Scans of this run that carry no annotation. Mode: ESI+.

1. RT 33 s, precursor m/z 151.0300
128.019 100
118.035 3
110.008 64
105.003 35
100.024 64
86.993 21
82.014 40

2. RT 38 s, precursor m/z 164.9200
164.920 100
148.075 1
137.096 1
137.060 1
123.044 1
120.080 1
119.085 1
109.065 1
100.025 1
79.021 1

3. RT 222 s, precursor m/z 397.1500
397.154 100
379.146 76
361.130 92
343.118 44
333.135 71
333.097 48
315.123 90
287.128 47
287.091 41
273.113 43

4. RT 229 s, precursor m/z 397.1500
397.154 98
379.147 100
361.130 85
333.134 91
333.098 50
315.122 88
287.127 65
273.113 50
269.117 67
227.107 56

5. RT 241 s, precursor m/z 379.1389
379.143 100
361.175 28
361.133 48
361.099 25
347.124 29
343.119 29
333.137 33
315.124 37
269.117 25
241.121 25

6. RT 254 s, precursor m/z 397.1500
397.147 75
379.139 100
361.129 91
333.134 86
315.122 79
287.128 51
273.112 69
269.117 55
255.102 47
245.117 47

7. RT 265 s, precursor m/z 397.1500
397.144 73
379.138 82
361.129 66
351.148 59
333.134 100
315.122 81
287.128 74
273.112 66
269.117 56
241.122 52

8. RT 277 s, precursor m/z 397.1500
397.145 100
379.137 71
361.129 72
351.145 41
333.134 79
319.118 37
315.122 74
287.127 50
273.112 45
227.107 50

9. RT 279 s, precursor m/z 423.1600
405.158 100
387.145 82
359.151 80
359.110 46
345.135 45
341.139 78
331.154 44
313.143 63
299.127 75
253.123 45

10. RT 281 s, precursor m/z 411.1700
411.166 78
393.161 65
375.145 88
347.150 90
329.139 100
301.143 66
287.128 58
283.132 54
269.118 53
215.107 48

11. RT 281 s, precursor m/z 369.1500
369.149 65
351.143 83
333.134 82
315.122 42
305.138 100
287.128 86
259.132 52
245.117 54
241.123 47
217.123 44

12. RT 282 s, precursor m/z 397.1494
397.144 95
379.137 81
361.127 80
351.145 54
333.134 100
315.123 85
287.127 66
273.112 52
269.117 54
241.123 49

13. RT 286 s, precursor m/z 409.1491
409.145 100
391.188 25
391.136 53
373.124 34
363.147 32
345.135 52
327.123 35
317.139 29
299.128 25
285.112 31

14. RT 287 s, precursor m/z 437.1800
419.181 100
419.134 85
401.163 85
391.135 68
373.171 94
373.123 97
355.155 92
327.159 72
253.121 70
184.073 98

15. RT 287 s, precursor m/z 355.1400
337.129 88
319.118 72
309.128 51
291.123 100
277.106 50
273.112 67
249.111 48
245.117 72
231.102 64
203.107 57

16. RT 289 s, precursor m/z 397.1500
397.146 76
379.136 100
361.128 72
333.133 87
315.122 74
287.128 76
273.112 52
245.118 56
241.123 50
171.117 52

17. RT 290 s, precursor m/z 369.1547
351.145 100
333.133 69
305.138 83
291.013 91
287.128 81
259.134 53
245.117 48
217.123 47
203.107 46
161.096 43

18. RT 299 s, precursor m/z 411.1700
411.168 100
393.158 95
375.144 88
365.161 48
357.134 60
347.150 83
329.138 77
301.143 73
287.128 64
209.974 91

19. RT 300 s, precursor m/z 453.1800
453.178 100
435.169 64
417.153 62
389.164 71
371.146 46
357.135 35
329.140 40
325.144 40
283.133 37
109.065 35

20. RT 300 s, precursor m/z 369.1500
369.151 68
351.145 86
333.134 82
305.139 100
287.128 93
259.133 70
245.118 59
217.123 49
203.107 47
189.091 44

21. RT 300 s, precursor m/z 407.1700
407.173 100
389.165 55
371.150 50
361.167 34
343.155 52
343.118 26
329.138 30
325.144 31
297.149 29
157.102 25

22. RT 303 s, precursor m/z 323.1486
323.151 100
305.140 77
287.128 47
277.144 52
259.133 75
231.138 50
217.122 45
199.112 40
157.102 41
145.101 38

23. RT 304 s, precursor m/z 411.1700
411.167 100
393.159 74
375.145 77
347.151 64
347.116 43
333.135 40
329.139 62
315.123 42
301.143 55
287.128 56

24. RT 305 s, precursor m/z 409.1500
409.145 100
391.135 53
373.169 27
373.124 28
363.145 38
345.134 46
327.159 30
317.139 27
197.136 46
196.133 49

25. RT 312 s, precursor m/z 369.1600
351.142 87
333.134 89
323.150 54
305.138 100
287.128 79
273.112 53
259.133 68
245.117 62
203.107 50
173.096 55

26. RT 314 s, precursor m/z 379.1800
379.177 95
361.167 76
361.128 79
343.155 62
333.131 49
315.159 100
315.123 61
297.148 53
269.153 45
241.123 48

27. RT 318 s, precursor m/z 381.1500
381.154 100
363.145 94
345.171 59
345.134 73
335.149 65
317.138 89
303.123 50
299.128 58
271.133 52
257.117 46

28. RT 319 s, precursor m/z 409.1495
391.183 93
391.132 93
373.168 79
363.141 70
345.171 92
345.134 100
327.159 85
317.138 67
299.128 67
271.133 60

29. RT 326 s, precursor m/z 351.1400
351.145 100
333.171 36
333.133 61
305.138 52
287.164 33
287.128 52
259.133 45
245.117 32
241.123 37
199.112 33

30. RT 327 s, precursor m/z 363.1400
363.144 100
345.172 30
345.134 40
331.127 22
327.160 26
317.139 29
299.164 32
299.128 31
271.134 22
257.118 20

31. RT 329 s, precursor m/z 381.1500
381.155 100
363.145 72
345.171 47
345.134 56
335.149 46
317.139 74
299.127 51
271.133 49
257.117 50
173.097 42

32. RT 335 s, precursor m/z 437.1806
419.174 100
401.159 89
373.166 71
359.149 59
355.155 82
327.158 58
313.143 56
295.132 56
257.117 51
107.086 50

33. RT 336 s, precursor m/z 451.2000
433.193 100
415.179 62
405.155 67
387.183 99
369.172 88
341.175 67
241.122 74
184.074 84
123.081 67
109.065 64

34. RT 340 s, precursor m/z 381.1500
381.154 100
363.141 91
349.139 89
335.149 70
317.139 73
303.125 52
299.128 62
271.133 57
257.117 60
243.138 52

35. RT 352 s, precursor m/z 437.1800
437.186 100
419.170 48
401.155 42
399.162 57
373.164 52
359.150 30
355.154 41
327.159 37
313.144 33
267.138 28

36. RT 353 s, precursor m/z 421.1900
421.189 100
403.184 51
403.137 31
385.173 29
375.184 29
357.171 47
343.125 59
339.160 33
325.112 31
297.148 29

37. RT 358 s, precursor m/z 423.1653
423.162 100
405.193 31
405.146 33
387.185 25
377.159 23
359.145 28
345.134 32
341.175 29
331.154 26
133.101 22

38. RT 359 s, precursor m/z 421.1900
421.188 100
403.178 55
385.164 27
357.170 35
343.155 25
339.160 26
311.164 26
283.131 24
269.154 25
241.123 25

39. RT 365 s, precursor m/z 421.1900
421.194 100
403.178 34
389.122 24
385.165 31
375.183 26
357.171 34
343.155 25
339.160 25
311.132 26
297.148 29

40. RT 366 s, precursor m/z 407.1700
407.169 100
389.157 40
371.191 21
371.146 25
361.164 24
343.154 29
325.143 20
315.159 19
297.148 21
255.138 25

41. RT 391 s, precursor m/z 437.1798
437.179 100
419.210 24
419.161 33
401.198 23
373.165 24
359.150 22
175.144 39
147.081 24
119.086 23
86.097 23

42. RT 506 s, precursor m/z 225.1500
225.150 26
143.118 18
100.112 100
83.086 14

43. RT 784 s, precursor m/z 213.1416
213.142 100
197.110 10
195.131 19
179.100 6
162.993 27
148.977 7
147.022 3
145.043 32
131.027 5
129.048 21

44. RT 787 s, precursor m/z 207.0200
184.002 15
165.991 8
156.991 6
155.975 3
133.975 40
116.972 8
115.964 100

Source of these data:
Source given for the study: environmental samples
Instrument: Q Exactive
Preparation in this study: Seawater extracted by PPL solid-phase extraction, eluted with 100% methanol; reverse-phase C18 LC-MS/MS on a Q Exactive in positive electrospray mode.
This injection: method: C18 reverse phase, positive ESI, Q Exactive; latitude and longitude as deposited: 34.85 N, 121.55 W; extract: PPL solid-phase extraction, methanol elution; material: seawater dissolved organic matter
Data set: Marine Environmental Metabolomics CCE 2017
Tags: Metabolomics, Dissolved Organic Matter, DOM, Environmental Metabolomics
